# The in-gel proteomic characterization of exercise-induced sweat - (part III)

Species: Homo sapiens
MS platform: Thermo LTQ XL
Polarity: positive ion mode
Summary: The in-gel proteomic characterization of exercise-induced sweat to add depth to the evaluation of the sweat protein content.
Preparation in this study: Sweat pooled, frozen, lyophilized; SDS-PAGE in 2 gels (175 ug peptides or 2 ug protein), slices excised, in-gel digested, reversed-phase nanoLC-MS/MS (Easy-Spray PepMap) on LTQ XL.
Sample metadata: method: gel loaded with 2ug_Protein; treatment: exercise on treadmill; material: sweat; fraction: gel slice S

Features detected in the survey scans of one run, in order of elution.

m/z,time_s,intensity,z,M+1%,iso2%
681.072,2070,4.1e3,-,-,-
935.450,2078,1.1e4,1,39,-
468.228,2078,1.1e4,-,-,-
1023.015,2078,9.8e3,-,-,-
658.317,2078,7.9e3,-,-,-
400.090,2078,6.1e3,-,-,-
495.254,2078,5.5e3,-,-,-
661.338,2093,4.6e3,-,-,-
1116.537,2102,6.7e3,-,-,-
373.097,2102,3.2e3,-,-,-
772.400,2111,1.4e4,-,-,-
995.461,2111,1.3e4,-,-,-
670.925,2111,8.2e3,-,-,-
383.100,2111,2.4e3,-,-,-
998.429,2119,1.4e4,-,-,-
647.647,2119,1.4e4,3,111,-
1003.932,2119,1.3e4,-,-,-
1695.795,2119,1.0e4,1,99,-
983.951,2119,1.0e4,-,-,-
393.212,2119,9.8e3,-,-,-
1292.629,2119,9.6e3,-,-,-
1008.915,2119,9.4e3,-,-,-
1012.425,2119,7.1e3,-,-,-
998.929,2119,7.0e3,-,-,-
521.270,2119,6.7e3,-,-,-
1422.673,2119,6.5e3,-,-,-
751.889,2119,6.0e3,-,-,-
850.410,2136,1.3e4,-,-,-
925.068,2136,4.5e3,-,-,-
752.389,2144,3.8e3,-,-,-
749.403,2152,9.2e3,3,145,-
925.734,2152,5.7e3,-,-,-
864.413,2152,4.8e3,-,-,-
841.475,2160,1.3e4,1,47,-
925.400,2160,7.9e3,-,-,-
834.400,2168,1.0e4,-,-,-
369.121,2168,7.0e3,-,-,-
400.983,2168,5.2e3,-,-,-
719.858,2176,9.7e3,-,-,-
832.622,2176,8.2e3,-,-,-
639.331,2176,4.3e3,-,-,-
761.061,2184,1.3e4,-,-,-
953.212,2184,1.2e4,-,-,-
902.931,2184,1.2e4,-,-,-
950.444,2184,1.1e4,-,-,-
389.181,2184,5.4e3,-,-,-
763.373,2192,1.2e4,-,-,-
762.569,2192,1.1e4,-,-,-
853.407,2192,4.5e3,-,-,-
818.923,2201,9.4e3,-,-,-
772.397,2210,6.9e3,-,-,-
930.406,2210,6.1e3,-,-,-
400.090,2210,5.5e3,-,-,-
428.890,2218,3.6e3,-,-,-
417.032,2234,4.1e3,-,-,-
579.121,2234,3.1e3,-,-,-
999.488,2250,1.0e4,-,-,-
1201.576,2259,1.2e4,2,77,-
741.889,2259,8.2e3,-,-,-
731.395,2259,7.5e3,-,-,-
950.210,2259,4.8e3,-,-,-
754.401,2267,1.3e4,-,-,-
757.384,2267,1.2e4,-,-,-
971.055,2267,7.2e3,-,-,-
847.477,2267,7.0e3,-,-,-
722.546,2267,6.7e3,-,-,-
724.594,2267,6.6e3,-,-,-
720.350,2267,5.8e3,-,-,-
1123.533,2275,1.3e4,-,-,-
755.876,2275,1.2e4,-,-,-
552.295,2275,1.2e4,-,-,-
1238.624,2275,1.2e4,-,-,-
764.357,2275,9.0e3,-,-,-
725.192,2275,8.4e3,-,-,-
731.795,2275,8.3e3,-,-,-
951.529,2275,8.0e3,-,-,-
480.254,2275,7.0e3,-,-,-
754.902,2275,5.8e3,-,-,-
740.881,2275,5.7e3,-,-,-
372.100,2275,5.5e3,-,-,-
731.994,2275,5.5e3,-,-,-
833.898,2275,4.7e3,-,-,-
669.848,2282,8.1e3,-,-,-
518.285,2282,6.9e3,-,-,-
596.286,2282,4.8e3,-,-,-
967.859,2290,1.2e4,-,-,-
724.794,2290,1.1e4,-,-,-
967.459,2290,6.9e3,-,-,-
447.116,2298,4.6e3,-,-,-
853.459,2306,1.3e4,-,-,-
451.087,2306,1.2e4,-,-,-
837.191,2306,1.1e4,-,-,-
1073.585,2306,8.5e3,-,-,-
787.947,2306,7.5e3,-,-,-
1116.605,2306,7.4e3,-,-,-
714.931,2306,6.6e3,-,-,-
1205.242,2306,5.5e3,3,325,-
682.344,2306,5.2e3,-,-,-
824.443,2314,1.1e4,-,-,-
459.131,2314,1.1e4,-,-,-
